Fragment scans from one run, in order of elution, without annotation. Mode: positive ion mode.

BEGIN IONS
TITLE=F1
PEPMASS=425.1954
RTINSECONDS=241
273.1679 999
111.0427 199
274.1710 129
329.1214 112
261.1052 96
195.1008 81
423.1922 79
233.1124 77
201.1119 75
241.0781 75
235.0917 74
105.0350 72
153.0274 72
407.1860 72
175.1291 66
335.1259 66
319.1263 64
388.2015 64
409.2000 63
375.2584 59
389.2513 59
373.1970 57
422.2612 57
247.0962 55
198.0164 52
207.0755 52
107.0845 50
154.1155 50
179.0057 50
337.1400 50
343.1993 50
160.9902 48
183.0949 48
229.1459 48
310.0948 48
101.0584 46
END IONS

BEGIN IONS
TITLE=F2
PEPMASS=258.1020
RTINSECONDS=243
163.0742 999
239.1264 599
258.1001 547
105.0327 374
240.1299 259
164.0777 158
117.0898 146
236.0852 62
179.0006 59
197.0107 58
160.9896 57
215.0215 43
245.0945 42
END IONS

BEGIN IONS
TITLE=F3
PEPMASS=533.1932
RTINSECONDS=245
261.1074 999
262.1108 290
531.2595 104
337.0992 90
358.0757 90
531.2997 87
530.2682 80
178.9989 77
338.1087 77
292.1567 68
340.1821 68
324.0206 65
179.0313 63
203.0643 63
253.2247 63
279.1635 63
93.0637 58
167.0627 58
295.1715 58
325.1076 58
329.1259 58
291.1314 56
327.1236 56
380.2004 56
247.2118 53
295.0669 53
310.0282 53
442.1057 53
487.3736 53
109.0956 51
179.0632 51
197.0079 51
197.0803 51
209.0891 51
224.1267 51
236.9641 51
END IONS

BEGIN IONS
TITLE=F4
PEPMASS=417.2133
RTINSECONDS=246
199.0948 999
201.1104 354
399.1968 333
217.1035 312
327.1443 187
345.1553 168
200.0994 151
111.0424 145
145.0467 141
223.0870 138
309.1315 111
127.0360 100
400.2076 87
273.1707 78
105.0311 77
385.1801 69
195.0975 55
183.1031 54
403.1967 53
224.0962 51
385.2434 51
222.0984 48
301.1727 47
233.0882 45
END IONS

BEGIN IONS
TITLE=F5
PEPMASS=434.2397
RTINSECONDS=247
199.0948 999
399.2005 500
217.1049 465
345.1524 428
327.1413 417
417.2095 342
201.1101 246
309.1321 193
200.0984 166
400.2059 156
413.1447 129
111.0430 128
202.1123 97
328.1422 89
346.1561 83
129.0546 77
177.0893 77
127.0377 70
218.1133 67
335.6575 65
145.0486 61
311.1318 60
273.1716 58
340.1578 58
201.0352 52
431.2003 51
183.1031 49
105.0313 47
195.1025 47
414.1515 47
434.2412 47
418.2268 45
263.1207 44
305.0561 44
310.1445 44
329.1584 44
END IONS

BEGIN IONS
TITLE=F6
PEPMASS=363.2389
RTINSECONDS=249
273.1686 999
105.0328 529
201.1096 444
163.0728 300
274.1700 274
243.0940 233
345.2276 215
121.1022 170
346.2346 170
106.0359 159
164.0766 155
183.0968 133
361.1181 115
273.0882 96
274.1372 96
159.0311 92
223.0802 92
293.1941 92
265.1208 89
107.0351 85
127.1151 85
205.0410 85
266.1102 85
305.1711 85
327.2135 85
166.0697 81
196.0990 81
197.1165 81
333.1308 81
162.0970 78
179.0632 78
200.0499 78
202.0768 78
207.1759 78
211.0283 78
265.1448 78
END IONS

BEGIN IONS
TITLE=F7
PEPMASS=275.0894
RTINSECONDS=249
217.0805 999
105.0335 333
111.0752 291
198.0667 291
215.0502 281
149.0585 260
167.1398 260
218.0857 260
224.0374 260
257.2437 260
113.0916 250
111.0438 239
141.0899 239
201.1158 239
219.0836 239
123.1146 229
161.1037 229
211.9651 229
216.0718 229
231.1214 229
273.1609 229
121.1000 219
129.0727 219
151.0702 219
156.0789 219
216.1741 219
257.0896 219
273.1126 219
117.0519 208
123.0431 208
135.1161 208
145.1235 208
149.1143 208
178.9994 208
185.0775 208
229.0857 208
END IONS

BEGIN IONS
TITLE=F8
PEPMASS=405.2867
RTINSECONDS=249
223.0786 999
311.1207 442
232.0836 241
178.9986 191
105.0324 186
197.0116 144
214.1207 109
277.2126 109
369.2571 107
160.9887 103
217.1034 95
403.2415 91
293.2104 87
198.0080 79
241.1353 77
165.1257 71
369.2297 71
215.0210 67
229.1369 67
355.0699 65
180.0063 61
184.0935 61
217.0837 57
269.2120 57
306.0817 57
201.1170 55
214.0714 55
224.0806 55
305.1884 55
194.1329 53
213.0287 53
130.0231 51
403.6720 51
93.0023 49
168.9982 49
223.1871 49
END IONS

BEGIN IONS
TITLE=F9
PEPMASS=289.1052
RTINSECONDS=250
289.1046 999
252.2309 682
287.1260 177
129.0538 167
224.2339 147
222.2203 123
177.0886 106
209.1322 95
200.0865 92
202.1164 92
241.1106 92
191.1417 89
273.1769 89
177.0577 82
210.2147 82
121.0453 78
137.1295 78
191.1775 78
237.2151 78
240.2285 78
269.1208 78
234.2299 75
273.0620 75
119.0826 72
135.0769 72
147.0603 72
158.0473 72
105.0330 68
129.0163 68
178.0882 68
189.1104 68
253.2282 68
259.1371 68
186.1855 65
201.1105 65
270.2546 65
END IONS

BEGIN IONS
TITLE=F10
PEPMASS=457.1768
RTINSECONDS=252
457.1778 999
261.1088 120
203.0201 71
267.1609 65
185.1127 51
129.0193 44
195.0648 44
163.1161 35
229.0797 35
364.1613 35
109.0977 34
159.0279 34
149.9897 33
147.0316 31
173.0202 31
205.1691 31
349.1362 31
111.0417 30
157.0193 30
348.1302 30
385.2724 30
423.2751 30
123.0183 29
205.0439 29
219.0954 29
363.2855 29
377.2600 29
421.2641 29
115.0025 27
262.1089 27
355.1128 27
438.1600 27
127.0031 26
165.0372 26
167.0396 26
185.0108 26
END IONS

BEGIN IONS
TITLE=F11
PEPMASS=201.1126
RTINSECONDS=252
201.1103 999
129.0541 274
111.0425 230
101.0584 199
130.0548 85
128.9575 52
155.1053 52
99.0488 48
165.1405 48
91.0930 46
111.1130 42
147.0459 42
183.1432 42
199.0136 42
105.0309 40
199.0753 40
111.0772 38
156.1038 38
183.1012 38
183.9568 38
END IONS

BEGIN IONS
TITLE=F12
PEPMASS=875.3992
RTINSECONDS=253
457.1733 999
275.0789 273
458.1773 186
257.0680 135
385.1169 68
459.1736 51
END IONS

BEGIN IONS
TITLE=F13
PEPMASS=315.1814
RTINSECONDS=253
149.0584 999
315.1800 365
115.0745 298
105.0329 249
191.0835 246
192.0856 159
150.0638 154
137.0330 147
313.1590 134
177.0878 107
201.1132 102
111.0406 75
229.0868 75
275.0861 75
223.0743 72
123.1190 70
223.1040 70
157.0167 62
255.0471 62
276.0894 62
116.0825 60
127.0097 60
186.0626 60
299.1165 60
141.0285 57
155.1068 57
281.1835 57
297.2364 57
313.1005 57
138.0997 55
148.8207 55
195.0731 55
261.1829 55
297.0433 55
180.0089 52
213.1128 52
END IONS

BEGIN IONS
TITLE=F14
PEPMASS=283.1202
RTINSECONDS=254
283.1188 999
195.0775 899
105.0341 374
186.0700 341
204.0797 251
129.0244 213
159.0361 208
265.0484 180
247.2399 175
187.1497 152
263.1304 147
275.8054 142
223.0802 133
265.2147 133
235.1733 128
98.9799 123
275.0763 123
139.0499 118
216.0875 118
273.0849 118
149.1241 114
156.0566 114
207.0837 114
119.0825 109
160.9851 109
214.1008 109
273.1375 109
281.1428 109
129.0569 104
165.0414 104
177.0894 104
206.1271 104
263.2465 104
276.0762 104
148.0505 99
END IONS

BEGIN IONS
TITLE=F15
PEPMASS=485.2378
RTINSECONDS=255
485.2335 999
483.2562 336
273.1678 76
105.0329 27
261.0435 23
261.1828 23
338.0840 23
346.2111 23
302.0428 22
123.0419 22
357.1874 22
223.1276 21
291.1834 21
343.1218 21
363.1147 21
449.2822 21
124.0472 20
207.1355 20
261.1378 20
295.0566 20
297.0569 20
356.1624 20
471.1974 20
139.0756 19
163.1034 19
187.1088 19
209.1522 19
213.1040 19
288.1267 19
291.0980 19
305.1674 19
308.1162 19
443.1345 19
453.2104 19
469.2376 19
145.0588 18
END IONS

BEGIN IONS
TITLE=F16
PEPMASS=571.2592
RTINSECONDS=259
395.1729 999
377.1609 368
237.1004 221
215.0200 188
160.9893 155
396.1757 146
219.0890 144
201.0780 132
183.0681 130
413.1807 121
197.0087 117
571.2537 115
378.1662 99
179.0007 86
267.1610 74
397.1721 66
181.0426 54
105.0309 46
337.1024 46
END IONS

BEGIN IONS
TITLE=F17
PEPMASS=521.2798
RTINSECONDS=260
395.1729 999
396.1789 368
377.1618 340
237.0985 264
219.0885 239
160.9892 220
201.0782 146
215.0195 120
378.1680 118
178.9999 88
216.0250 88
261.1101 88
413.1849 85
519.3242 82
519.3016 78
197.0096 69
238.1024 64
283.1320 62
397.1733 62
183.0646 61
326.9833 54
306.1512 52
426.1784 50
119.0880 47
203.0813 45
300.1248 45
345.1614 45
361.2090 45
189.9944 43
220.9887 43
325.0988 43
425.1939 43
96.9919 42
342.0952 42
375.1544 42
END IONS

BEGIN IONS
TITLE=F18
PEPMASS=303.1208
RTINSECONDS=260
303.1187 999
105.0324 121
223.0697 119
216.0987 89
215.0939 78
253.0895 76
206.0842 56
260.1140 56
281.0901 56
286.2131 56
106.0337 54
153.0561 54
251.1970 54
116.9959 52
178.0563 52
242.1078 52
265.1596 52
236.0223 50
251.0634 50
295.0933 50
107.0474 48
123.0792 48
141.0875 48
167.0344 48
217.0724 48
243.1369 48
245.0689 48
265.0333 48
276.0729 48
285.1559 48
301.1923 48
97.0272 46
134.0966 46
141.0498 46
249.0752 46
285.1009 46
END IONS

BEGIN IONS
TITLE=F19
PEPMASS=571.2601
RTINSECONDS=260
395.1722 999
396.1752 292
377.1629 268
201.0755 141
237.0976 135
219.0869 130
197.0095 127
178.9985 120
160.9876 111
215.0216 85
337.1080 81
413.1825 78
378.1592 71
183.0665 61
427.1969 55
537.3454 55
401.2098 52
323.1229 51
397.1725 51
461.2379 51
552.3038 46
571.2672 42
193.1258 41
261.1014 41
273.1657 41
END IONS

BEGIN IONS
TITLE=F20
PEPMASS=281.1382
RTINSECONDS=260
177.0900 999
105.0329 415
178.0934 160
240.0679 154
141.0899 124
258.0766 121
223.1320 103
155.1036 91
217.1281 91
125.0978 88
179.0005 88
187.1252 85
140.0033 82
227.1380 82
261.1861 79
263.2142 79
265.1811 79
239.1296 76
274.1635 76
178.1200 73
167.1153 70
233.0446 70
160.1110 67
170.0984 67
179.1430 67
229.0345 67
107.0824 64
138.9809 64
139.0335 64
226.0446 64
95.0128 61
106.0341 61
124.0472 61
161.1315 61
171.1137 61
224.1400 61
END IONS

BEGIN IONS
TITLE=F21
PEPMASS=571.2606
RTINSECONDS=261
395.1722 999
377.1628 311
396.1782 307
237.0957 226
197.0110 144
179.0019 130
160.9900 127
397.1729 107
183.0702 101
219.0903 100
337.1040 83
378.1678 75
197.1194 71
133.0855 66
163.0806 63
413.1817 63
201.0778 55
227.1280 54
215.0199 52
399.1615 52
365.1352 49
229.1038 46
284.1116 46
401.2124 46
408.2145 46
427.1847 45
169.0507 41
220.0957 41
239.1554 41
END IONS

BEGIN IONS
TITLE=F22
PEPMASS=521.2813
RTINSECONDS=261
395.1724 999
396.1790 393
377.1625 237
183.0665 225
179.0007 190
215.0232 187
237.1053 125
163.0730 103
180.0027 103
414.1863 103
413.1818 100
519.3195 100
463.1163 97
397.1807 94
191.1417 91
487.1411 87
195.1397 84
426.7287 84
105.0635 81
109.0645 81
393.1572 81
501.3038 81
197.0078 78
99.0370 75
223.0476 75
263.1134 75
355.6750 75
107.0495 72
108.0785 72
157.0965 72
241.1322 72
255.1043 72
329.1538 72
374.2386 72
228.9955 69
281.1302 69
END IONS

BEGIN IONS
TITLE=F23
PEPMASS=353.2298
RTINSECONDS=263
353.2270 999
351.2149 810
202.1136 268
351.1749 257
106.0890 183
245.7480 171
333.2383 171
187.0709 165
151.1118 160
160.9877 160
185.0719 154
105.0350 148
180.0917 143
247.1712 143
253.1428 143
257.1279 143
212.9881 137
286.1258 137
151.0947 131
166.0903 131
193.1157 131
256.0992 131
97.1016 126
281.9676 126
323.1266 126
213.0897 120
217.1164 120
226.0955 120
264.1312 120
271.1500 120
282.1479 120
328.1133 120
220.9710 114
225.0981 114
269.0653 114
284.2657 114
END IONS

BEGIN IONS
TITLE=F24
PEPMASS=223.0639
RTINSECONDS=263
207.0314 999
223.0642 690
105.0321 506
209.0102 506
196.9759 302
179.0028 258
118.9989 217
190.9991 214
153.0496 160
133.0144 153
214.9832 153
165.1238 150
208.0306 150
160.9887 143
171.0097 143
165.9852 136
147.0355 122
165.0429 122
215.0201 116
132.0036 105
106.0358 102
137.0086 102
211.0044 102
151.0207 99
104.0511 95
151.0824 95
110.9768 88
151.1484 88
207.1335 88
138.0063 85
155.0424 85
169.0359 85
203.1125 85
111.0417 82
144.0907 82
152.0542 82
END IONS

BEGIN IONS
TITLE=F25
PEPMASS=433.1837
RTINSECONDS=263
415.2309 999
433.1807 808
201.1094 621
417.2093 590
399.2007 579
416.2391 347
217.1059 291
345.1516 250
105.0330 205
199.0965 198
215.1263 191
145.0481 180
111.0427 166
129.0551 166
287.0422 163
203.1222 160
219.1227 160
327.1392 160
236.0865 139
431.2374 132
401.2369 125
287.1895 118
305.1989 118
101.0574 111
105.0728 111
123.0440 111
119.0847 104
197.1156 104
339.1854 104
393.1366 104
305.3795 97
309.1320 97
371.3212 97
373.1470 97
413.1610 97
116.9981 94
END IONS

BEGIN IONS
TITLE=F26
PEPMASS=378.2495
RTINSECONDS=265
143.1050 999
271.1507 517
290.0859 169
201.1119 162
105.0324 147
282.1413 142
177.0874 137
325.1991 115
111.0428 110
343.2077 105
220.0882 98
281.1348 98
211.0657 91
205.1235 88
149.0646 81
369.1854 78
344.2128 76
231.1002 73
146.0783 71
159.0336 69
327.1427 69
190.1315 66
279.0838 66
140.8987 61
223.0949 61
257.1374 61
280.1277 61
291.6778 61
120.9403 59
155.0375 59
166.0979 59
169.0550 59
171.0981 59
260.1269 59
272.1517 59
278.2176 59
END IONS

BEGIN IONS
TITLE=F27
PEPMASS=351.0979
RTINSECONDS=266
351.0948 999
177.0897 271
105.0320 80
349.1962 72
178.0917 46
275.0796 41
349.1657 36
295.2230 33
123.0409 32
257.0720 31
349.2323 31
277.2089 27
278.2221 24
203.1125 23
236.0957 23
253.1050 21
106.9508 21
115.0089 20
175.0107 20
212.1359 20
253.2785 20
247.1212 19
185.0099 18
317.0655 18
341.1618 18
202.1079 18
203.0672 18
332.2419 18
145.0145 17
151.1093 17
159.0319 17
161.0961 17
165.0899 17
203.0134 17
297.2283 17
320.0995 17
END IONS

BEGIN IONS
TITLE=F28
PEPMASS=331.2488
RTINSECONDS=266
177.0891 999
149.0582 668
295.2246 616
105.0320 290
277.2156 212
113.0959 167
296.2293 144
95.0841 130
178.0951 128
171.0993 122
185.1167 114
129.0524 112
236.0874 101
201.1104 88
167.1036 78
183.1364 75
259.2051 71
278.2164 70
202.1118 65
141.0899 63
241.1929 63
313.1958 62
105.0676 60
294.2121 60
197.0095 57
293.2079 57
165.1273 55
325.1489 55
121.0992 54
277.1749 54
163.1078 49
142.1214 47
203.1262 47
153.0880 45
247.0493 45
93.0738 44
END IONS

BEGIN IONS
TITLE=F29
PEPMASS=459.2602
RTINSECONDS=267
459.2545 999
401.2153 264
101.0574 172
201.1096 136
267.1150 127
227.1231 125
255.1558 125
261.1066 122
439.2294 122
402.2151 119
105.0310 113
143.1074 110
129.0532 104
273.1666 83
365.7110 80
213.1054 77
111.0449 74
176.0749 74
223.0892 74
245.1375 74
259.1595 74
262.1478 74
287.0351 74
295.1208 74
365.2029 74
441.2992 74
177.0857 71
202.1023 71
233.1388 71
240.1053 71
281.1403 71
282.1479 71
339.2075 71
415.1391 71
441.2592 71
121.0957 68
END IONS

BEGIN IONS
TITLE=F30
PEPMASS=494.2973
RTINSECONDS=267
459.2584 999
111.0448 308
259.1538 283
460.2568 275
129.0547 204
273.1681 179
387.1930 179
461.2612 179
302.2637 166
401.2113 158
491.2924 158
303.2697 133
473.1876 129
279.1138 125
101.0589 121
281.0903 121
303.1520 121
256.1279 112
396.1974 112
195.0592 104
201.1117 104
281.1736 104
301.0953 104
379.6503 104
116.9831 100
231.1245 100
260.1558 100
273.0751 100
314.1552 100
321.1498 100
107.9648 96
120.9885 96
132.1057 96
161.0583 96
161.0883 96
312.9336 96
END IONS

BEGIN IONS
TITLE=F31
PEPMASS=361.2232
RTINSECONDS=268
143.1058 999
163.0741 875
271.1517 295
201.1105 238
105.0323 192
164.0784 185
144.1071 76
113.0948 50
272.1544 49
273.1692 49
115.0724 45
101.0589 45
END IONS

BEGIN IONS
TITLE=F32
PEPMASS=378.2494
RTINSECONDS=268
143.1053 999
271.1512 517
144.1071 128
201.1104 128
185.1110 115
177.0911 102
209.1553 87
273.1709 86
343.2090 84
272.1516 73
376.1815 71
343.2354 61
265.1177 58
283.1273 54
201.1679 52
279.1106 52
101.0554 48
199.0586 48
231.0792 48
233.1298 48
234.1235 48
280.1202 48
143.1568 47
220.0323 47
191.1033 45
192.0913 45
253.1742 45
259.1115 45
95.0846 43
139.0072 43
184.0728 43
281.1041 43
281.1367 43
333.0439 43
167.0603 41
183.1515 41
END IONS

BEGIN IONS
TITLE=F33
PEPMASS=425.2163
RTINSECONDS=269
425.2129 999
253.1078 58
423.2052 57
273.1792 51
422.2899 50
177.0851 48
333.0316 46
327.6850 43
120.9360 40
261.1046 40
265.1177 40
316.1282 40
316.1600 35
111.0816 34
127.1129 34
133.0626 34
151.0092 34
242.1491 34
330.6753 34
217.0901 32
287.0818 32
367.6641 32
306.1340 31
119.0457 30
171.1008 30
233.1571 30
329.1730 30
214.0835 28
227.1251 28
230.1101 28
375.2470 28
191.1028 27
197.0050 27
197.1167 27
205.0496 27
225.1548 27
END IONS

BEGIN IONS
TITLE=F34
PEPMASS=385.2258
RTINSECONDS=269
383.2057 999
105.0326 828
273.1693 616
163.0769 424
288.0989 424
185.1148 404
201.1123 404
183.1327 393
367.2460 353
290.1385 293
195.0954 283
102.9287 272
383.0180 262
197.0273 252
213.0984 252
274.0847 252
331.2166 252
202.1108 242
229.1400 242
285.1683 242
287.1323 242
117.0498 232
199.0614 232
255.0790 232
282.1580 232
323.1441 232
195.1426 222
262.1028 222
281.0603 222
291.2028 222
295.1581 222
343.1105 222
351.2085 222
352.2489 222
107.0846 212
109.0957 212
END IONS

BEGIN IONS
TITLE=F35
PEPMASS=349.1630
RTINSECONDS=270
349.1609 999
227.1231 72
347.2112 44
347.1825 36
177.0899 27
332.2830 25
333.2036 22
255.1393 20
178.0936 20
139.0743 17
238.1010 17
91.0532 16
195.1426 16
249.1099 16
295.2176 16
155.1440 15
232.1170 15
240.1146 15
261.0770 15
317.1329 15
201.1002 15
221.1218 15
334.0497 15
334.3041 15
151.0927 14
161.0937 14
227.1730 14
228.1089 14
261.1895 14
333.0439 14
125.0569 13
157.0990 13
185.1143 13
259.1243 13
260.2104 13
149.9142 13
END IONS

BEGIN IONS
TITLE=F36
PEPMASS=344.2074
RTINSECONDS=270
163.0741 999
105.0327 317
164.0777 250
147.0998 86
153.0900 61
177.0890 56
201.1134 50
327.1800 42
END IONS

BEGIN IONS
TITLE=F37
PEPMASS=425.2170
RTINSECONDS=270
425.2132 999
423.2025 129
423.2939 59
423.1633 48
195.1093 41
326.1465 41
280.0946 40
221.0982 39
228.2350 37
312.1323 37
223.0784 36
217.0860 35
299.1185 35
212.0375 33
242.0532 33
270.0937 33
151.0776 32
224.0941 32
245.1562 32
251.1789 32
349.2007 32
241.1416 31
259.0443 31
373.2195 31
136.9341 29
227.0651 29
333.1455 29
422.2395 29
218.1196 28
231.1275 28
262.1672 28
330.6681 28
405.2235 28
405.3116 28
97.0625 27
183.0896 27
END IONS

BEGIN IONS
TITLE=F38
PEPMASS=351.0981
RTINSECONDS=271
351.0950 999
177.0895 183
105.0324 45
349.1620 34
178.0922 24
349.1982 15
END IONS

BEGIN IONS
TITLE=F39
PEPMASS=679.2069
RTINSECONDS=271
351.0949 999
352.0980 222
177.0892 153
365.1329 98
105.0332 98
337.1044 71
353.1004 49
END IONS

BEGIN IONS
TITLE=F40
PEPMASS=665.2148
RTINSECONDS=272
351.0955 999
352.0982 388
177.0890 176
178.0920 146
337.1018 133
105.0717 110
373.1971 107
105.0336 100
353.1047 95
365.1315 95
366.1425 92
223.0684 79
471.1549 79
317.1328 77
268.1432 74
415.6998 72
135.0792 69
227.0381 66
335.1588 66
345.0840 66
431.0726 66
524.3066 66
242.0655 64
245.9257 64
247.1337 64
312.1674 64
335.1870 64
422.2435 64
480.2893 64
145.1044 61
167.1065 61
295.6743 61
325.1562 61
333.1926 61
337.2154 61
474.2571 61
END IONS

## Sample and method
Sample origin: Homo sapiens
Acquired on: maXis
Run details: material: skin swab
Title: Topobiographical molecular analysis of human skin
